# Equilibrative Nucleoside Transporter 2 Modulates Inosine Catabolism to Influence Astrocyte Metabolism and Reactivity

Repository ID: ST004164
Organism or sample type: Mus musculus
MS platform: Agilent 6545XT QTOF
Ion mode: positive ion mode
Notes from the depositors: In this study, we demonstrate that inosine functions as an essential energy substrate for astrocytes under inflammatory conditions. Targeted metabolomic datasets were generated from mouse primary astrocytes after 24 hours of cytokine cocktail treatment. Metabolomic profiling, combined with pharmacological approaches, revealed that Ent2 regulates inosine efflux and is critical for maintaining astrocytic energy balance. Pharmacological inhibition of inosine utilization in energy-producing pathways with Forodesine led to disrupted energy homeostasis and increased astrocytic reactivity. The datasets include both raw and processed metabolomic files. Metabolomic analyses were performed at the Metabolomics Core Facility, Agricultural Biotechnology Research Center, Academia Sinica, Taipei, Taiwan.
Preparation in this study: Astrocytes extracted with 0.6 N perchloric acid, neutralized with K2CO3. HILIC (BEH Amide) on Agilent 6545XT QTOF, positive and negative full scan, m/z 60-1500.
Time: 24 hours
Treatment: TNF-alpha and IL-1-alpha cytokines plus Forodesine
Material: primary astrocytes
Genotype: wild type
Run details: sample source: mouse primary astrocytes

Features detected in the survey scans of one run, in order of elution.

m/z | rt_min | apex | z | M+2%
1009.297 | 7.61 | 6.2e2 | 1 | -
1013.494 | 7.61 | 6.1e2 | - | -
1035.093 | 7.61 | 5.4e2 | - | -
1034.692 | 7.61 | 5.4e2 | - | -
1008.894 | 7.61 | 5.4e2 | 1 | -
1014.696 | 7.61 | 5.3e2 | - | -
852.424 | 7.61 | 5.1e2 | - | -
1009.495 | 7.61 | 5.0e2 | - | -
747.068 | 7.61 | 4.8e2 | - | -
1013.096 | 7.61 | 4.5e2 | - | -
1035.491 | 7.61 | 4.5e2 | - | -
735.640 | 7.61 | 4.3e2 | - | -
725.216 | 7.61 | 4.2e2 | - | -
875.573 | 7.61 | 4.2e2 | - | -
730.649 | 7.61 | 3.7e2 | - | -
695.072 | 7.61 | 3.3e2 | - | -
733.644 | 7.61 | 2.8e2 | - | -
1045.887 | 7.61 | 2.7e2 | - | -
834.245 | 7.62 | 1.5e3 | 3 | -
621.945 | 7.62 | 1.4e3 | - | -
715.643 | 7.62 | 1.4e3 | - | -
713.647 | 7.62 | 1.0e3 | - | -
721.502 | 7.62 | 9.9e2 | - | -
715.787 | 7.62 | 8.8e2 | - | -
1006.092 | 7.62 | 7.7e2 | - | -
724.931 | 7.62 | 7.0e2 | - | -
81.913 | 7.62 | 5.9e2 | - | -
834.078 | 7.62 | 5.6e2 | - | -
720.784 | 7.62 | 5.5e2 | 1 | -
1034.290 | 7.62 | 5.4e2 | 1 | -
1026.490 | 7.62 | 4.6e2 | - | -
871.573 | 7.62 | 4.5e2 | - | -
844.747 | 7.62 | 4.4e2 | 3 | -
1026.691 | 7.62 | 3.7e2 | - | -
623.815 | 7.62 | 3.6e2 | - | -
1071.708 | 7.62 | 3.1e2 | - | -
857.572 | 7.63 | 6.3e2 | - | -
715.929 | 7.63 | 5.9e2 | - | -
724.358 | 7.63 | 4.8e2 | - | -
626.940 | 7.63 | 3.8e2 | - | -
153.091 | 7.63 | 2.7e2 | - | -
857.266 | 7.63 | 4.8e2 | - | -
375.097 | 7.63 | 4.2e2 | - | -
235.060 | 7.63 | 3.3e2 | - | -
139.075 | 7.63 | 3.3e2 | - | -
205.034 | 7.63 | 3.2e2 | - | -
281.048 | 7.64 | 4.3e2 | - | -
954.959 | 7.65 | 4.7e2 | - | -
143.154 | 7.65 | 3.4e2 | - | -
100.075 | 7.67 | 3.4e2 | - | -
153.138 | 7.67 | 3.2e2 | - | -
298.186 | 7.68 | 3.3e2 | - | -
111.080 | 7.68 | 4.6e2 | - | -
175.119 | 7.69 | 6.1e2 | - | -
73.085 | 7.69 | 4.8e2 | - | -
218.185 | 7.69 | 4.8e2 | - | -
128.070 | 7.69 | 3.2e2 | - | -
156.961 | 7.70 | 2.9e2 | - | -
623.443 | 7.71 | 6.2e2 | - | -
830.585 | 7.71 | 6.2e2 | 3 | -
711.932 | 7.71 | 4.9e2 | - | -
130.159 | 7.71 | 3.6e2 | - | -
128.126 | 7.71 | 3.4e2 | - | -
155.069 | 7.71 | 3.1e2 | - | -
712.362 | 7.72 | 1.4e3 | - | -
109.064 | 7.72 | 3.6e2 | - | -
165.054 | 7.72 | 2.9e2 | - | -
712.220 | 7.73 | 1.3e3 | - | -
712.075 | 7.73 | 1.0e3 | - | -
712.649 | 7.73 | 6.9e2 | - | -
830.754 | 7.73 | 6.1e2 | 3 | -
996.703 | 7.73 | 4.7e2 | - | -
996.900 | 7.73 | 3.7e2 | - | -
623.567 | 7.73 | 3.5e2 | - | -
139.075 | 7.73 | 3.5e2 | - | -
712.505 | 7.73 | 9.7e2 | - | -
623.317 | 7.73 | 3.9e2 | - | -
99.099 | 7.73 | 3.7e2 | - | -
172.181 | 7.74 | 4.0e2 | - | -
123.055 | 7.75 | 2.8e2 | - | -
109.076 | 7.77 | 4.7e2 | - | -
136.062 | 7.78 | 5.9e2 | - | -
79.054 | 7.78 | 4.0e2 | - | -
156.148 | 7.78 | 3.4e2 | - | -
142.142 | 7.79 | 3.6e2 | - | -
124.076 | 7.83 | 3.5e2 | - | -
229.154 | 7.84 | 5.1e2 | - | -
77.038 | 7.84 | 5.0e2 | - | -
111.080 | 7.84 | 4.4e2 | - | -
138.066 | 7.85 | 6.0e2 | - | -
155.069 | 7.85 | 3.1e2 | - | -
101.060 | 7.86 | 4.4e2 | - | -
55.054 | 7.87 | 4.5e2 | - | -
132.076 | 7.87 | 3.1e2 | - | -
125.071 | 7.87 | 3.1e2 | - | -
109.064 | 7.88 | 4.6e2 | - | -
158.080 | 7.88 | 3.7e2 | - | -
137.096 | 7.88 | 3.5e2 | - | -
111.044 | 7.89 | 2.6e2 | - | -
859.465 | 7.90 | 3.2e2 | - | -
